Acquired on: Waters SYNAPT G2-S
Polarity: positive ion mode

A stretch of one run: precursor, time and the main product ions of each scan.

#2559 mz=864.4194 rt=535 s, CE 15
peak 70.0655 / 43, peak 84.0803 / 49, peak 86.0961 / 92, peak 110.0725 / 58, peak 120.0793 / 71, peak 129.1022 / 50, peak 136.0745 / 57, peak 292.7549 / 100, peak 751.0804 / 41, peak 764.8817 / 54, peak 770.3467 / 42, peak 791.2646 / 44, peak 794.4549 / 48, peak 814.0629 / 56, peak 814.9485 / 55, peak 819.2873 / 40, peak 829.7728 / 42, peak 831.3134 / 68, peak 831.9656 / 53, peak 837.0217 / 44, peak 837.4966 / 48, peak 840.2543 / 48, peak 847.5131 / 83, peak 850.9082 / 52, peak 852.2880 / 40, peak 856.1444 / 71, peak 856.6923 / 51, peak 862.2227 / 43

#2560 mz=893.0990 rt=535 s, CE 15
peak 84.0808 / 83, peak 86.0961 / 61, peak 129.1018 / 68, peak 136.0765 / 60, peak 694.3474 / 33, peak 758.9680 / 33, peak 780.8915 / 36, peak 819.1630 / 62, peak 833.7892 / 41, peak 850.8275 / 40, peak 853.9972 / 37, peak 855.4042 / 58, peak 856.1708 / 33, peak 864.7825 / 51, peak 867.3053 / 44, peak 880.6063 / 34, peak 881.3962 / 36, peak 882.0261 / 34, peak 884.6040 / 36, peak 885.5272 / 35, peak 886.0757 / 50, peak 886.3474 / 33, peak 887.5823 / 40, peak 888.0269 / 32, peak 890.4059 / 33, peak 891.0206 / 34, peak 891.5450 / 100, peak 893.1078 / 34

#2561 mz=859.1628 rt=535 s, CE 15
peak 84.0804 / 56, peak 86.0972 / 63, peak 120.0802 / 84, peak 129.1018 / 96, peak 136.0748 / 65, peak 731.4005 / 68, peak 747.2731 / 47, peak 747.9783 / 45, peak 750.1267 / 40, peak 750.2992 / 48, peak 752.9539 / 54, peak 756.6561 / 53, peak 771.3428 / 41, peak 785.4716 / 100, peak 791.2905 / 40, peak 809.9821 / 53, peak 811.4659 / 37, peak 819.2792 / 53, peak 820.4211 / 44, peak 825.1334 / 37, peak 827.1999 / 57, peak 833.6303 / 39, peak 836.8113 / 43, peak 842.8305 / 59, peak 843.6655 / 78, peak 850.2906 / 41, peak 852.9645 / 93, peak 856.4609 / 70

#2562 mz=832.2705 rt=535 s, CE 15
peak 70.0653 / 41, peak 84.0800 / 44, peak 110.0712 / 50, peak 120.0800 / 62, peak 129.1016 / 60, peak 136.0744 / 46, peak 630.6749 / 83, peak 692.1967 / 54, peak 722.9111 / 52, peak 728.1749 / 63, peak 732.2784 / 100, peak 737.3294 / 67, peak 756.1069 / 50, peak 757.1389 / 71, peak 762.2609 / 41, peak 776.8154 / 64, peak 778.9531 / 52, peak 790.4421 / 61, peak 792.9329 / 51, peak 809.2300 / 44, peak 810.7817 / 68, peak 812.7086 / 66, peak 814.7633 / 52, peak 822.1271 / 42, peak 823.0891 / 45, peak 828.5266 / 39, peak 828.6963 / 48, peak 830.6940 / 47

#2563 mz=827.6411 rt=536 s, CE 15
peak 86.0969 / 72, peak 110.0714 / 43, peak 120.0805 / 67, peak 129.1015 / 97, peak 136.0753 / 48, peak 159.0913 / 50, peak 718.2056 / 50, peak 725.6265 / 56, peak 732.9670 / 56, peak 757.5126 / 89, peak 767.7946 / 47, peak 768.4253 / 50, peak 779.8386 / 47, peak 783.8304 / 68, peak 785.0969 / 70, peak 785.7484 / 71, peak 787.6606 / 70, peak 795.5011 / 45, peak 798.7152 / 46, peak 804.2547 / 67, peak 816.0154 / 51, peak 817.0143 / 60, peak 818.2303 / 48, peak 820.9876 / 40, peak 821.7840 / 77, peak 822.1160 / 40, peak 822.8242 / 100, peak 825.9853 / 50

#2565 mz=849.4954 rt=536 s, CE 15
peak 53.9166 / 80, peak 54.9722 / 50, peak 56.9331 / 73, peak 57.9297 / 52, peak 58.0245 / 55, peak 58.9654 / 47, peak 62.9200 / 74, peak 70.0548 / 47, peak 70.8858 / 68, peak 72.9301 / 59, peak 75.9690 / 46, peak 77.0463 / 71, peak 84.0808 / 45, peak 94.9741 / 49, peak 97.0111 / 55, peak 116.0606 / 68, peak 129.1013 / 44, peak 137.9250 / 81, peak 457.3625 / 71, peak 719.8412 / 83, peak 762.0308 / 49, peak 800.6686 / 47, peak 807.1636 / 47, peak 815.1685 / 75, peak 817.2791 / 62, peak 818.7491 / 47, peak 832.3937 / 100, peak 836.4850 / 65

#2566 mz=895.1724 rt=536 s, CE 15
peak 70.0654 / 75, peak 86.0960 / 64, peak 120.0801 / 53, peak 129.1025 / 89, peak 136.0759 / 74, peak 167.8352 / 74, peak 746.2698 / 73, peak 753.6306 / 94, peak 789.9077 / 53, peak 794.5924 / 71, peak 806.6248 / 46, peak 813.3411 / 52, peak 816.9622 / 55, peak 834.7645 / 52, peak 837.0728 / 63, peak 844.2962 / 73, peak 860.3768 / 48, peak 860.8699 / 100, peak 871.9286 / 50, peak 874.8938 / 50, peak 875.2276 / 48, peak 884.7863 / 52, peak 885.1541 / 48, peak 885.6512 / 50, peak 889.4460 / 82, peak 889.5372 / 72, peak 891.0972 / 66, peak 893.5599 / 49

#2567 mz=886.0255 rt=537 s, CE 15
peak 70.0647 / 61, peak 86.0964 / 100, peak 120.0807 / 98, peak 129.1027 / 49, peak 136.0746 / 51, peak 746.8650 / 48, peak 772.7007 / 57, peak 780.2809 / 71, peak 781.4108 / 47, peak 782.0283 / 62, peak 782.8683 / 46, peak 789.4067 / 47, peak 838.4251 / 58, peak 839.7943 / 57, peak 841.1629 / 76, peak 842.9070 / 43, peak 847.3683 / 79, peak 848.7917 / 51, peak 850.5797 / 56, peak 855.9341 / 88, peak 859.3553 / 59, peak 862.5250 / 47, peak 862.6218 / 57, peak 863.5638 / 65, peak 868.1386 / 60, peak 870.5546 / 77, peak 883.2583 / 46, peak 884.3436 / 54

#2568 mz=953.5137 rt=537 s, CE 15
peak 86.0964 / 75, peak 120.0796 / 50, peak 129.1027 / 58, peak 136.0758 / 51, peak 146.8997 / 84, peak 257.9320 / 88, peak 296.2253 / 48, peak 724.8761 / 46, peak 732.3950 / 53, peak 808.2010 / 59, peak 875.1714 / 53, peak 877.4880 / 62, peak 886.4905 / 75, peak 890.4345 / 54, peak 891.8099 / 55, peak 893.2697 / 61, peak 903.7355 / 73, peak 905.3959 / 100, peak 919.9745 / 66, peak 920.4775 / 67, peak 923.9677 / 63, peak 924.4628 / 69, peak 929.7648 / 47, peak 942.5767 / 51, peak 944.6448 / 59, peak 950.0620 / 69, peak 950.4431 / 89, peak 951.9918 / 60

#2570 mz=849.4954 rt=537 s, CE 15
peak 70.0656 / 50, peak 86.0965 / 73, peak 120.0801 / 100, peak 129.1029 / 79, peak 136.0758 / 54, peak 159.0917 / 52, peak 605.9071 / 53, peak 731.2512 / 60, peak 774.9139 / 71, peak 777.2437 / 49, peak 788.7364 / 51, peak 790.3972 / 61, peak 795.5676 / 66, peak 797.7251 / 73, peak 811.0131 / 81, peak 820.7286 / 78, peak 828.4747 / 62, peak 829.6624 / 81, peak 830.2861 / 90, peak 832.5641 / 62, peak 835.3892 / 53, peak 836.4221 / 63, peak 837.8762 / 63, peak 838.1989 / 72, peak 840.7144 / 78, peak 843.3210 / 55, peak 845.4405 / 51, peak 847.4365 / 60

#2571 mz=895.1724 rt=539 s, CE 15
peak 86.0964 / 39, peak 120.0810 / 100, peak 129.1023 / 74, peak 136.0754 / 42, peak 693.4502 / 54, peak 731.6342 / 52, peak 741.3962 / 46, peak 814.9655 / 59, peak 824.6545 / 44, peak 825.2603 / 58, peak 827.3347 / 56, peak 837.3665 / 41, peak 850.2601 / 38, peak 854.1152 / 38, peak 856.4434 / 36, peak 858.8844 / 40, peak 877.2733 / 42, peak 877.6074 / 48, peak 879.9196 / 67, peak 886.7704 / 64, peak 887.0588 / 43, peak 887.8068 / 41, peak 887.8258 / 97, peak 887.8802 / 55, peak 888.4036 / 42, peak 889.1424 / 39, peak 892.9172 / 38, peak 893.0905 / 56

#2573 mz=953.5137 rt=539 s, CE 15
peak 84.0810 / 38, peak 86.0963 / 44, peak 120.0805 / 69, peak 129.1024 / 75, peak 819.4547 / 38, peak 821.2073 / 39, peak 823.7488 / 53, peak 835.7337 / 62, peak 861.2816 / 53, peak 863.8913 / 41, peak 864.2581 / 44, peak 880.8958 / 41, peak 895.9133 / 37, peak 907.6469 / 39, peak 910.7379 / 38, peak 921.8563 / 52, peak 926.6566 / 60, peak 930.8403 / 38, peak 936.1485 / 71, peak 940.2526 / 43, peak 940.7809 / 59, peak 942.8472 / 38, peak 943.1041 / 41, peak 947.2003 / 81, peak 950.3445 / 41, peak 950.6360 / 60, peak 951.5304 / 85, peak 953.4994 / 100

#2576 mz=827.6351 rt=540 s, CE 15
peak 57.0041 / 50, peak 58.8992 / 75, peak 66.0615 / 44, peak 69.0164 / 58, peak 74.1070 / 60, peak 86.0064 / 56, peak 86.0365 / 50, peak 86.0734 / 51, peak 86.0965 / 54, peak 107.0606 / 57, peak 108.0340 / 56, peak 120.0808 / 70, peak 122.0965 / 44, peak 125.9583 / 48, peak 130.8277 / 47, peak 137.9647 / 49, peak 171.2185 / 76, peak 191.1361 / 44, peak 719.5563 / 49, peak 719.7202 / 54, peak 774.2727 / 51, peak 777.8961 / 100, peak 786.1134 / 63, peak 793.5915 / 86, peak 794.9342 / 53, peak 796.7783 / 92, peak 801.7581 / 59, peak 816.4982 / 53

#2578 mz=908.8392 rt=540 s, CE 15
peak 70.0651 / 62, peak 84.0803 / 66, peak 86.0963 / 96, peak 120.0811 / 58, peak 129.1019 / 67, peak 733.5852 / 60, peak 778.8068 / 84, peak 828.2316 / 64, peak 841.6152 / 55, peak 852.2094 / 89, peak 852.7241 / 81, peak 855.2228 / 75, peak 860.9920 / 54, peak 861.4859 / 56, peak 862.2303 / 56, peak 864.0771 / 60, peak 867.1916 / 67, peak 867.8049 / 72, peak 875.1240 / 75, peak 889.6687 / 56, peak 893.8942 / 79, peak 896.3839 / 56, peak 897.2992 / 58, peak 898.9433 / 82, peak 900.1375 / 59, peak 901.8225 / 58, peak 902.8351 / 70, peak 907.1006 / 100

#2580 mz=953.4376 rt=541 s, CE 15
peak 84.0807 / 43, peak 86.0960 / 55, peak 129.1022 / 57, peak 136.0770 / 41, peak 231.2678 / 46, peak 771.0541 / 29, peak 776.1068 / 37, peak 827.3747 / 39, peak 868.5115 / 55, peak 872.3408 / 30, peak 873.5229 / 51, peak 885.0096 / 41, peak 886.4544 / 35, peak 897.2665 / 34, peak 913.4913 / 34, peak 915.8914 / 38, peak 916.1061 / 39, peak 917.6700 / 30, peak 923.1067 / 36, peak 924.2150 / 55, peak 928.0007 / 69, peak 929.0397 / 41, peak 934.9046 / 44, peak 938.5057 / 32, peak 948.6787 / 38, peak 950.4780 / 42, peak 951.3085 / 77, peak 951.6129 / 100

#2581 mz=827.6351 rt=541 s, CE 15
peak 70.0648 / 51, peak 84.0799 / 59, peak 86.0957 / 38, peak 110.0715 / 50, peak 120.0816 / 60, peak 129.1017 / 64, peak 136.0749 / 53, peak 643.1290 / 36, peak 701.2457 / 76, peak 729.0499 / 55, peak 769.8727 / 33, peak 771.1955 / 44, peak 775.6849 / 100, peak 779.2958 / 33, peak 780.4213 / 45, peak 782.1788 / 35, peak 796.9733 / 76, peak 798.8120 / 32, peak 802.9235 / 39, peak 806.7103 / 52, peak 807.1572 / 34, peak 808.9056 / 64, peak 809.5245 / 49, peak 819.2673 / 72, peak 821.8544 / 87, peak 822.7773 / 33, peak 823.0587 / 35, peak 825.8364 / 60

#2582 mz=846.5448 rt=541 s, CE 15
peak 84.0803 / 62, peak 86.0957 / 50, peak 120.0810 / 90, peak 129.1023 / 62, peak 136.0758 / 52, peak 159.0912 / 51, peak 662.8561 / 44, peak 666.4808 / 61, peak 696.0530 / 35, peak 700.4609 / 41, peak 701.6064 / 73, peak 716.2141 / 36, peak 732.0503 / 45, peak 735.4064 / 68, peak 770.1830 / 43, peak 773.4194 / 35, peak 809.8542 / 47, peak 810.4950 / 37, peak 819.3479 / 52, peak 822.0217 / 36, peak 822.4982 / 45, peak 823.7092 / 38, peak 827.3331 / 100, peak 832.2644 / 45, peak 833.3357 / 65, peak 833.6927 / 40, peak 843.4150 / 92, peak 844.8751 / 36

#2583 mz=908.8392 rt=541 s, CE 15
peak 70.0656 / 60, peak 86.0965 / 51, peak 120.0801 / 44, peak 129.1026 / 83, peak 136.0749 / 42, peak 291.2706 / 38, peak 702.4442 / 37, peak 761.4879 / 35, peak 769.6903 / 67, peak 803.6854 / 84, peak 829.0614 / 42, peak 850.9972 / 36, peak 851.0294 / 36, peak 854.2026 / 88, peak 854.5269 / 54, peak 857.3555 / 82, peak 864.5830 / 59, peak 865.2169 / 40, peak 871.3550 / 38, peak 874.2645 / 41, peak 880.9940 / 48, peak 883.4542 / 49, peak 884.6627 / 42, peak 890.8591 / 46, peak 892.8610 / 38, peak 896.9854 / 69, peak 899.5923 / 44, peak 900.4400 / 100

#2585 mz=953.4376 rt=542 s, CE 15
peak 86.0956 / 34, peak 120.0810 / 30, peak 129.1021 / 39, peak 701.7907 / 31, peak 711.8123 / 32, peak 787.5561 / 27, peak 788.8455 / 44, peak 840.0056 / 27, peak 848.8915 / 40, peak 849.4857 / 39, peak 852.6332 / 32, peak 857.7210 / 36, peak 867.9899 / 41, peak 871.9609 / 40, peak 881.6375 / 52, peak 907.5485 / 42, peak 922.1188 / 27, peak 926.2503 / 33, peak 926.3768 / 32, peak 926.7508 / 29, peak 927.9156 / 41, peak 933.4845 / 28, peak 939.4944 / 30, peak 946.9734 / 27, peak 950.5739 / 37, peak 951.6927 / 34, peak 951.7422 / 100, peak 951.8127 / 47

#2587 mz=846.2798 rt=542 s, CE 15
peak 63.9645 / 55, peak 66.9218 / 63, peak 66.9658 / 59, peak 67.8988 / 76, peak 71.0636 / 65, peak 73.9100 / 58, peak 76.9081 / 55, peak 78.0453 / 75, peak 87.0346 / 61, peak 107.9001 / 71, peak 116.1585 / 87, peak 120.0806 / 69, peak 136.0758 / 88, peak 166.8286 / 62, peak 192.1390 / 82, peak 282.8371 / 65, peak 745.5237 / 66, peak 748.1148 / 100, peak 758.3615 / 60, peak 765.2449 / 75, peak 769.4821 / 65, peak 804.1461 / 94, peak 829.5558 / 57, peak 829.8075 / 90, peak 830.1129 / 69, peak 831.9016 / 74, peak 837.7138 / 58, peak 844.1843 / 66

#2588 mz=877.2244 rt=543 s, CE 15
peak 70.0653 / 56, peak 86.0965 / 65, peak 120.0805 / 79, peak 129.1014 / 71, peak 289.9943 / 48, peak 364.0161 / 42, peak 733.7076 / 43, peak 736.4444 / 71, peak 782.1893 / 44, peak 785.3931 / 49, peak 797.9821 / 39, peak 812.6724 / 100, peak 828.1816 / 55, peak 838.7770 / 45, peak 844.3480 / 56, peak 852.9578 / 44, peak 854.0860 / 47, peak 855.2300 / 63, peak 857.4374 / 50, peak 861.1125 / 43, peak 861.9030 / 62, peak 862.0696 / 55, peak 862.1835 / 38, peak 863.6160 / 39, peak 865.4549 / 43, peak 867.6252 / 44, peak 868.5497 / 48, peak 872.0232 / 51

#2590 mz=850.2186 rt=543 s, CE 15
peak 86.0964 / 66, peak 110.0708 / 47, peak 120.0803 / 55, peak 129.1010 / 72, peak 136.0753 / 49, peak 159.9366 / 47, peak 663.2277 / 39, peak 695.3624 / 47, peak 728.0234 / 61, peak 753.6257 / 49, peak 754.7194 / 39, peak 763.1393 / 57, peak 764.6700 / 100, peak 767.3911 / 66, peak 791.0849 / 39, peak 800.0153 / 43, peak 801.2946 / 43, peak 803.5784 / 64, peak 813.9669 / 38, peak 819.4298 / 76, peak 834.0923 / 38, peak 836.5515 / 43, peak 840.0919 / 48, peak 841.2922 / 52, peak 842.3092 / 42, peak 845.5773 / 67, peak 848.6211 / 49, peak 848.6906 / 43

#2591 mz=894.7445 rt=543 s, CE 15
peak 84.0810 / 75, peak 86.0965 / 65, peak 120.0806 / 53, peak 129.1017 / 70, peak 136.0753 / 71, peak 790.1813 / 42, peak 804.5265 / 44, peak 812.8051 / 38, peak 820.1207 / 42, peak 832.7004 / 71, peak 838.7368 / 44, peak 847.2211 / 100, peak 860.8380 / 52, peak 863.6686 / 42, peak 864.8527 / 39, peak 865.0947 / 95, peak 866.0271 / 40, peak 872.6840 / 45, peak 873.8338 / 39, peak 875.0146 / 97, peak 877.5955 / 80, peak 878.1794 / 51, peak 880.2034 / 50, peak 882.1034 / 42, peak 886.1205 / 38, peak 889.0583 / 42, peak 891.5210 / 49, peak 891.9781 / 57

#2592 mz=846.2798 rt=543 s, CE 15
peak 86.0960 / 74, peak 120.0808 / 63, peak 129.1011 / 90, peak 136.0748 / 59, peak 690.5441 / 52, peak 709.8690 / 43, peak 712.3131 / 41, peak 750.2829 / 49, peak 754.4899 / 42, peak 760.1738 / 47, peak 764.0232 / 50, peak 770.5975 / 39, peak 801.3612 / 41, peak 807.6108 / 52, peak 810.2679 / 93, peak 812.6892 / 100, peak 816.9950 / 83, peak 818.3538 / 44, peak 822.4351 / 45, peak 830.2375 / 46, peak 830.9417 / 51, peak 831.0259 / 39, peak 831.8579 / 57, peak 832.9564 / 42, peak 834.9356 / 39, peak 836.1627 / 79, peak 838.0262 / 40, peak 842.4422 / 41

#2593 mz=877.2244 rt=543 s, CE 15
peak 70.0642 / 40, peak 84.0799 / 43, peak 86.0969 / 53, peak 120.0817 / 50, peak 129.1016 / 84, peak 136.0743 / 39, peak 741.9882 / 57, peak 749.3862 / 49, peak 757.6030 / 37, peak 771.4597 / 50, peak 778.3852 / 37, peak 783.9546 / 42, peak 799.2553 / 44, peak 830.9664 / 100, peak 836.7393 / 37, peak 839.5900 / 45, peak 841.9573 / 48, peak 844.6747 / 53, peak 849.8962 / 60, peak 850.3198 / 43, peak 854.5020 / 93, peak 859.1309 / 44, peak 862.8853 / 47, peak 865.8381 / 83, peak 866.8922 / 65, peak 869.1365 / 42, peak 870.8936 / 42, peak 871.7028 / 40

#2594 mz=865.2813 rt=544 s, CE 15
peak 84.0802 / 54, peak 86.0965 / 46, peak 120.0810 / 85, peak 129.1019 / 60, peak 136.0746 / 45, peak 407.1843 / 49, peak 713.7665 / 45, peak 738.1345 / 67, peak 750.4073 / 42, peak 753.0009 / 43, peak 757.9750 / 56, peak 772.1399 / 53, peak 773.0235 / 47, peak 775.4732 / 43, peak 783.3732 / 42, peak 791.9584 / 60, peak 798.5740 / 40, peak 800.4535 / 49, peak 805.4587 / 73, peak 811.1735 / 42, peak 816.6365 / 40, peak 818.0638 / 100, peak 832.7727 / 40, peak 838.3289 / 62, peak 838.3450 / 42, peak 840.3126 / 80, peak 841.0243 / 41, peak 854.6546 / 54

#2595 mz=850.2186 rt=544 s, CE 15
peak 84.0813 / 82, peak 86.0966 / 100, peak 110.0718 / 49, peak 120.0804 / 95, peak 129.1024 / 64, peak 136.0757 / 59, peak 473.0115 / 51, peak 674.5423 / 69, peak 728.4220 / 44, peak 761.0035 / 52, peak 763.5580 / 83, peak 776.5734 / 55, peak 778.8172 / 48, peak 793.4488 / 52, peak 798.3766 / 56, peak 800.5927 / 42, peak 801.2966 / 44, peak 808.0742 / 43, peak 817.2346 / 41, peak 819.3420 / 63, peak 823.2735 / 44, peak 825.3094 / 42, peak 830.8145 / 68, peak 841.3212 / 45, peak 841.5460 / 48, peak 845.7901 / 52, peak 847.8716 / 57, peak 848.4915 / 42

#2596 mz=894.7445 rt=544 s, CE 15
peak 84.0805 / 46, peak 120.0810 / 100, peak 129.1022 / 62, peak 763.8442 / 48, peak 770.8589 / 59, peak 817.2385 / 40, peak 826.3344 / 39, peak 845.3473 / 70, peak 847.8281 / 49, peak 849.6037 / 48, peak 854.6190 / 82, peak 859.0765 / 56, peak 863.6746 / 40, peak 872.3936 / 46, peak 876.4632 / 59, peak 876.5298 / 39, peak 876.8077 / 50, peak 880.4989 / 47, peak 883.3431 / 45, peak 884.3509 / 91, peak 887.5346 / 41, peak 889.9606 / 58, peak 890.0015 / 62, peak 890.0697 / 48, peak 892.5923 / 52, peak 892.8290 / 44, peak 893.0777 / 66, peak 893.1119 / 59

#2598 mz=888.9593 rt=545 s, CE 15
peak 57.9712 / 38, peak 87.8626 / 56, peak 107.0221 / 44, peak 129.1011 / 43, peak 137.0369 / 44, peak 231.9491 / 50, peak 573.9714 / 59, peak 780.4396 / 47, peak 781.3925 / 55, peak 790.2089 / 46, peak 791.2856 / 52, peak 802.1299 / 38, peak 809.5684 / 46, peak 818.7604 / 52, peak 819.8428 / 55, peak 834.9597 / 63, peak 845.1357 / 44, peak 845.1620 / 65, peak 846.4702 / 39, peak 849.1817 / 54, peak 852.3434 / 62, peak 857.4828 / 44, peak 863.4051 / 67, peak 866.9959 / 41, peak 868.8095 / 40, peak 873.1913 / 39, peak 882.1182 / 100, peak 884.3089 / 47

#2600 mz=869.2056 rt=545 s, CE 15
peak 84.0805 / 47, peak 86.0968 / 50, peak 112.9700 / 79, peak 120.0804 / 65, peak 129.1022 / 42, peak 136.0743 / 54, peak 760.1036 / 67, peak 793.0723 / 80, peak 804.5947 / 51, peak 808.8661 / 43, peak 810.7396 / 100, peak 816.6022 / 56, peak 822.1472 / 52, peak 831.7567 / 83, peak 843.1383 / 50, peak 845.2246 / 76, peak 846.4974 / 43, peak 850.9017 / 82, peak 854.5319 / 43, peak 855.6586 / 40, peak 855.8559 / 44, peak 856.7771 / 89, peak 859.3987 / 60, peak 860.6136 / 48, peak 862.0911 / 64, peak 862.6007 / 43, peak 862.9064 / 42, peak 864.2879 / 72

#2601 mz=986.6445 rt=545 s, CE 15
peak 86.0971 / 42, peak 129.1014 / 37, peak 760.4096 / 41, peak 761.4519 / 52, peak 786.7230 / 40, peak 833.6617 / 37, peak 877.4211 / 40, peak 887.1026 / 32, peak 915.8346 / 71, peak 938.3790 / 36, peak 945.1952 / 32, peak 946.8980 / 48, peak 954.5735 / 43, peak 965.9290 / 55, peak 966.0079 / 42, peak 969.3625 / 58, peak 972.6206 / 52, peak 973.7050 / 68, peak 974.9719 / 32, peak 975.4101 / 43, peak 975.8715 / 43, peak 976.3864 / 34, peak 976.8557 / 36, peak 977.1036 / 52, peak 977.4119 / 54, peak 982.0366 / 32, peak 984.6920 / 39, peak 986.6304 / 100

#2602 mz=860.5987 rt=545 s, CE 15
peak 86.0966 / 47, peak 110.0707 / 68, peak 120.0809 / 100, peak 129.1022 / 75, peak 136.0765 / 55, peak 337.9827 / 99, peak 338.8027 / 55, peak 666.5334 / 44, peak 700.2237 / 44, peak 714.5303 / 44, peak 717.8046 / 45, peak 730.9986 / 64, peak 737.8217 / 55, peak 744.7661 / 81, peak 749.4166 / 45, peak 761.8629 / 88, peak 793.9918 / 46, peak 811.1343 / 72, peak 812.4381 / 68, peak 812.7832 / 91, peak 819.1933 / 80, peak 823.3606 / 52, peak 824.3608 / 47, peak 841.6537 / 46, peak 845.2972 / 76, peak 856.1187 / 45, peak 856.9124 / 43, peak 858.9058 / 72

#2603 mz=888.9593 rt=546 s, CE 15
peak 86.0964 / 88, peak 110.0710 / 65, peak 120.0796 / 94, peak 129.1019 / 75, peak 136.0749 / 64, peak 713.5920 / 78, peak 750.3383 / 66, peak 754.6855 / 73, peak 760.4528 / 70, peak 783.2719 / 62, peak 792.6865 / 71, peak 813.2722 / 87, peak 823.6219 / 81, peak 834.5960 / 66, peak 840.3454 / 99, peak 843.5489 / 71, peak 850.5275 / 67, peak 850.9692 / 72, peak 860.2034 / 59, peak 866.4810 / 81, peak 868.6381 / 62, peak 869.0613 / 100, peak 872.7188 / 72, peak 873.3121 / 76, peak 876.6786 / 60, peak 877.1118 / 65, peak 882.9035 / 78, peak 885.5784 / 64

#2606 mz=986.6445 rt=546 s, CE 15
peak 86.0969 / 45, peak 129.1017 / 42, peak 652.0261 / 51, peak 732.8547 / 41, peak 737.3314 / 40, peak 767.1802 / 40, peak 789.7111 / 60, peak 842.2155 / 42, peak 857.1021 / 52, peak 858.9951 / 42, peak 885.4723 / 76, peak 924.9862 / 40, peak 927.3486 / 45, peak 938.8870 / 39, peak 944.8680 / 77, peak 950.0514 / 40, peak 951.9959 / 43, peak 952.5022 / 59, peak 953.7767 / 42, peak 954.9872 / 39, peak 958.8664 / 52, peak 959.5652 / 39, peak 970.7057 / 40, peak 971.7070 / 43, peak 973.9636 / 100, peak 975.0142 / 45, peak 981.6726 / 53, peak 982.5287 / 45

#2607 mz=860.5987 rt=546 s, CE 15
peak 70.0649 / 64, peak 84.0811 / 45, peak 86.0958 / 90, peak 120.0813 / 100, peak 129.1025 / 89, peak 136.0757 / 79, peak 159.0918 / 51, peak 688.3687 / 55, peak 734.3114 / 46, peak 736.7593 / 45, peak 755.9315 / 64, peak 780.6556 / 56, peak 787.7224 / 75, peak 820.9382 / 68, peak 822.2728 / 98, peak 822.4131 / 55, peak 822.7159 / 56, peak 825.7169 / 85, peak 826.1555 / 45, peak 827.8849 / 53, peak 834.8123 / 46, peak 834.9328 / 73, peak 839.0562 / 77, peak 841.9425 / 51, peak 847.3530 / 62, peak 849.6978 / 44, peak 853.6616 / 55, peak 856.5367 / 77

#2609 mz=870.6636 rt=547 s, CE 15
peak 65.0238 / 55, peak 67.8895 / 44, peak 69.9415 / 45, peak 80.9022 / 43, peak 80.9179 / 46, peak 86.0305 / 69, peak 94.0338 / 42, peak 100.0557 / 44, peak 110.9790 / 49, peak 124.8847 / 69, peak 142.8148 / 69, peak 156.8746 / 62, peak 185.8720 / 49, peak 411.9215 / 51, peak 730.1172 / 64, peak 767.8003 / 40, peak 782.2775 / 61, peak 797.6531 / 52, peak 812.8608 / 48, peak 816.7871 / 100, peak 818.7380 / 73, peak 823.4564 / 40, peak 832.4277 / 56, peak 841.8660 / 42, peak 857.0219 / 45, peak 863.2612 / 52, peak 865.1808 / 43, peak 865.5599 / 86

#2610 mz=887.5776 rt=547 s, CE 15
peak 70.0645 / 46, peak 84.0808 / 79, peak 86.0970 / 44, peak 120.0811 / 54, peak 129.1025 / 64, peak 136.0765 / 39, peak 159.0911 / 35, peak 683.7807 / 52, peak 731.3050 / 49, peak 745.1000 / 55, peak 758.0333 / 51, peak 791.1037 / 61, peak 815.0820 / 58, peak 823.5621 / 50, peak 826.2634 / 36, peak 834.0176 / 41, peak 838.5216 / 42, peak 846.5182 / 37, peak 848.2877 / 73, peak 863.0518 / 33, peak 863.9929 / 64, peak 865.4871 / 89, peak 866.8484 / 38, peak 868.0500 / 81, peak 876.9530 / 100, peak 877.2218 / 35, peak 879.1479 / 48, peak 884.8872 / 64

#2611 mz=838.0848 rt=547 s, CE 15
peak 84.0444 / 38, peak 84.0811 / 52, peak 86.0964 / 55, peak 120.0813 / 100, peak 129.1024 / 57, peak 136.0766 / 61, peak 159.0903 / 51, peak 642.0854 / 42, peak 741.8712 / 50, peak 759.7641 / 45, peak 777.4719 / 51, peak 781.6776 / 64, peak 787.1942 / 45, peak 793.4106 / 43, peak 799.6301 / 47, peak 799.6784 / 47, peak 804.4014 / 44, peak 804.4186 / 41, peak 811.0177 / 37, peak 812.0911 / 53, peak 812.3737 / 47, peak 815.4453 / 45, peak 824.7833 / 59, peak 825.9241 / 83, peak 830.3889 / 81, peak 831.4040 / 40, peak 831.9991 / 49, peak 832.6711 / 42

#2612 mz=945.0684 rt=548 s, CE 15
peak 651.1812 / 56, peak 662.4423 / 32, peak 770.6209 / 30, peak 787.8288 / 81, peak 808.9992 / 43, peak 818.6614 / 45, peak 834.3167 / 74, peak 842.2661 / 37, peak 845.7901 / 95, peak 853.1005 / 39, peak 854.0797 / 44, peak 873.6667 / 42, peak 874.8969 / 30, peak 881.8128 / 36, peak 886.6467 / 34, peak 886.7117 / 36, peak 887.3956 / 37, peak 902.8484 / 29, peak 905.9052 / 29, peak 907.4579 / 43, peak 910.8839 / 29, peak 914.0188 / 31, peak 915.0897 / 100, peak 922.6260 / 29, peak 934.6354 / 34, peak 937.8749 / 31, peak 938.9575 / 31, peak 942.8378 / 63

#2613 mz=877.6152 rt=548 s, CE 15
peak 84.0798 / 58, peak 86.0970 / 63, peak 120.0801 / 73, peak 129.1013 / 100, peak 136.0741 / 43, peak 586.5237 / 66, peak 735.3245 / 97, peak 767.2284 / 49, peak 767.4661 / 43, peak 771.1887 / 48, peak 772.6743 / 92, peak 775.1495 / 41, peak 780.3537 / 39, peak 782.5498 / 38, peak 783.0367 / 47, peak 788.9563 / 50, peak 795.4023 / 56, peak 805.6954 / 39, peak 820.2500 / 43, peak 824.4112 / 70, peak 829.6153 / 66, peak 842.8658 / 86, peak 851.7678 / 53, peak 857.0853 / 53, peak 862.8941 / 40, peak 863.4382 / 74, peak 869.9139 / 39, peak 873.1381 / 38

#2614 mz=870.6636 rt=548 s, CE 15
peak 84.0817 / 44, peak 86.0964 / 75, peak 120.0804 / 81, peak 129.1006 / 77, peak 136.0759 / 52, peak 685.0020 / 49, peak 709.1695 / 52, peak 710.5546 / 47, peak 717.1051 / 39, peak 726.9440 / 50, peak 737.6669 / 67, peak 749.8904 / 40, peak 762.1068 / 48, peak 773.7814 / 45, peak 784.9308 / 43, peak 801.9896 / 39, peak 802.2709 / 44, peak 809.7628 / 62, peak 817.6927 / 100, peak 824.7686 / 41, peak 832.0234 / 40, peak 834.8187 / 69, peak 841.1792 / 40, peak 852.9946 / 54, peak 862.1788 / 47, peak 863.8317 / 58, peak 866.8840 / 44, peak 868.4880 / 47

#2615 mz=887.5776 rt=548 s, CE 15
peak 84.0808 / 89, peak 136.0744 / 94, peak 627.8281 / 56, peak 718.4799 / 72, peak 721.1049 / 66, peak 744.3108 / 61, peak 758.5966 / 100, peak 785.9521 / 55, peak 796.0538 / 89, peak 825.3823 / 68, peak 826.4013 / 78, peak 831.3473 / 71, peak 831.8902 / 56, peak 833.6682 / 76, peak 837.5945 / 96, peak 842.2997 / 60, peak 847.5530 / 82, peak 849.5507 / 64, peak 852.8430 / 69, peak 853.8187 / 67, peak 863.1416 / 60, peak 865.7407 / 77, peak 867.4122 / 82, peak 874.5250 / 73, peak 874.6284 / 64, peak 877.2545 / 60, peak 881.2535 / 73, peak 884.2750 / 81

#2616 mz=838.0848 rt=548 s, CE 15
peak 84.0819 / 47, peak 110.0723 / 34, peak 120.0804 / 100, peak 129.1028 / 74, peak 136.0745 / 33, peak 169.1320 / 37, peak 643.3509 / 50, peak 684.0362 / 36, peak 732.2949 / 56, peak 735.5497 / 38, peak 736.3324 / 43, peak 756.6715 / 35, peak 758.4634 / 44, peak 760.6671 / 54, peak 764.5563 / 34, peak 778.1804 / 46, peak 778.3715 / 34, peak 778.9441 / 37, peak 800.5208 / 45, peak 800.9288 / 47, peak 802.3027 / 98, peak 805.4340 / 39, peak 811.1218 / 46, peak 817.6203 / 35, peak 820.9675 / 38, peak 820.9845 / 43, peak 824.5031 / 33, peak 830.6500 / 49

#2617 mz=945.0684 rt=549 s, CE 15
peak 86.0962 / 57, peak 96.8730 / 62, peak 129.1026 / 46, peak 136.0761 / 54, peak 798.1108 / 50, peak 805.2974 / 49, peak 826.3366 / 77, peak 829.2329 / 81, peak 836.0819 / 53, peak 840.2356 / 94, peak 845.1713 / 52, peak 853.9565 / 42, peak 866.4283 / 81, peak 869.1938 / 44, peak 884.2372 / 42, peak 894.8316 / 45, peak 896.8444 / 46, peak 906.9678 / 69, peak 910.7437 / 89, peak 913.0065 / 43, peak 916.5911 / 51, peak 916.6705 / 44, peak 923.8376 / 51, peak 933.1205 / 46, peak 933.8927 / 41, peak 937.7535 / 47, peak 941.5536 / 50, peak 945.0630 / 100

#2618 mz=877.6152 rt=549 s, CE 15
peak 70.0644 / 53, peak 86.0964 / 65, peak 120.0808 / 71, peak 159.0901 / 48, peak 688.9592 / 48, peak 701.1262 / 43, peak 710.1715 / 45, peak 759.9407 / 47, peak 765.3435 / 41, peak 773.4583 / 85, peak 801.3422 / 50, peak 806.9525 / 56, peak 808.8637 / 50, peak 814.2918 / 100, peak 819.0457 / 43, peak 830.0259 / 47, peak 831.7128 / 54, peak 844.2877 / 44, peak 846.6767 / 42, peak 848.6656 / 83, peak 855.0701 / 62, peak 858.8314 / 41, peak 865.3321 / 69, peak 866.9984 / 54, peak 868.4286 / 47, peak 869.3427 / 85, peak 870.0052 / 43, peak 871.0760 / 44

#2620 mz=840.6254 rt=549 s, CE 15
peak 55.0130 / 83, peak 56.9952 / 77, peak 82.9228 / 55, peak 129.1028 / 87, peak 129.9520 / 84, peak 136.1559 / 60, peak 156.0048 / 74, peak 169.1428 / 59, peak 190.1478 / 75, peak 242.7666 / 50, peak 295.9043 / 63, peak 388.9127 / 67, peak 685.3476 / 63, peak 721.0824 / 57, peak 745.4316 / 77, peak 751.2544 / 59, peak 751.7105 / 55, peak 757.2676 / 56, peak 766.4635 / 100, peak 773.9081 / 76, peak 774.7413 / 83, peak 776.7646 / 72, peak 778.4879 / 56, peak 781.5146 / 83, peak 802.7231 / 89, peak 818.2795 / 59, peak 826.1763 / 55, peak 836.8958 / 85

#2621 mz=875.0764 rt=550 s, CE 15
peak 70.0656 / 66, peak 84.0809 / 48, peak 110.0693 / 54, peak 120.0813 / 54, peak 129.1014 / 60, peak 218.1870 / 73, peak 689.8310 / 61, peak 701.2418 / 46, peak 748.8302 / 59, peak 752.8259 / 53, peak 783.6564 / 100, peak 815.9486 / 46, peak 820.8472 / 76, peak 834.9879 / 99, peak 835.4269 / 64, peak 835.9730 / 85, peak 840.2672 / 56, peak 848.4489 / 46, peak 848.7315 / 71, peak 851.0265 / 51, peak 858.4246 / 52, peak 862.7116 / 55, peak 863.0308 / 47, peak 865.4483 / 51, peak 866.3521 / 61, peak 869.1753 / 47, peak 870.6752 / 70, peak 871.6875 / 47

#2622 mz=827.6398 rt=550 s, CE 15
peak 70.0650 / 44, peak 84.0809 / 48, peak 86.0964 / 57, peak 120.0809 / 84, peak 129.1013 / 100, peak 136.0738 / 47, peak 183.1493 / 88, peak 678.2198 / 69, peak 704.9532 / 52, peak 728.4839 / 60, peak 731.8082 / 45, peak 738.2017 / 77, peak 775.9385 / 47, peak 786.4705 / 51, peak 791.6635 / 72, peak 800.3333 / 66, peak 800.4959 / 57, peak 803.6129 / 50, peak 804.9476 / 47, peak 809.8817 / 45, peak 810.3991 / 63, peak 810.4138 / 48, peak 811.2012 / 98, peak 819.0607 / 63, peak 820.7128 / 60, peak 823.3572 / 60, peak 825.0199 / 50, peak 825.1020 / 49

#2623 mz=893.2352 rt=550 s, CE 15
peak 70.0649 / 47, peak 84.0807 / 68, peak 86.0963 / 79, peak 110.0707 / 42, peak 120.0810 / 91, peak 129.1007 / 42, peak 136.0745 / 47, peak 736.2452 / 100, peak 757.1278 / 63, peak 789.6276 / 40, peak 835.6597 / 65, peak 840.9852 / 49, peak 845.9753 / 40, peak 854.4321 / 51, peak 857.4820 / 79, peak 860.6393 / 63, peak 860.9396 / 53, peak 863.4595 / 64, peak 874.4676 / 40, peak 877.8571 / 45, peak 880.3257 / 43, peak 880.9669 / 40, peak 885.4607 / 59, peak 886.2888 / 59, peak 886.4644 / 74, peak 889.7536 / 60, peak 891.4089 / 46, peak 893.2474 / 46

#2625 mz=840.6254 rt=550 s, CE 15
peak 84.0804 / 59, peak 86.0961 / 69, peak 120.0802 / 68, peak 129.1019 / 100, peak 136.0757 / 54, peak 644.0385 / 34, peak 744.8997 / 56, peak 750.9089 / 58, peak 753.5836 / 40, peak 760.8995 / 39, peak 777.0425 / 36, peak 782.1406 / 34, peak 794.1334 / 51, peak 796.2433 / 49, peak 796.7285 / 39, peak 796.8980 / 53, peak 801.9362 / 34, peak 805.4257 / 34, peak 808.0342 / 94, peak 810.1282 / 37, peak 813.3162 / 57, peak 824.4937 / 47, peak 824.9941 / 36, peak 827.7311 / 39, peak 835.0585 / 56, peak 835.4312 / 53, peak 836.6942 / 45, peak 837.9322 / 45

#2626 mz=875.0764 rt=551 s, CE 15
peak 84.0810 / 48, peak 120.0799 / 91, peak 129.1027 / 67, peak 136.0754 / 81, peak 159.0920 / 48, peak 195.0781 / 72, peak 722.9009 / 54, peak 746.1150 / 66, peak 752.5641 / 56, peak 762.7286 / 73, peak 778.9384 / 57, peak 785.8527 / 62, peak 809.8234 / 56, peak 825.0992 / 95, peak 831.7590 / 60, peak 834.5201 / 72, peak 836.0086 / 70, peak 837.9332 / 59, peak 842.6712 / 96, peak 845.1055 / 100, peak 845.9581 / 53, peak 846.2704 / 60, peak 861.4674 / 50, peak 861.8423 / 67, peak 865.5964 / 80, peak 865.7197 / 62, peak 872.6642 / 74, peak 873.3709 / 60
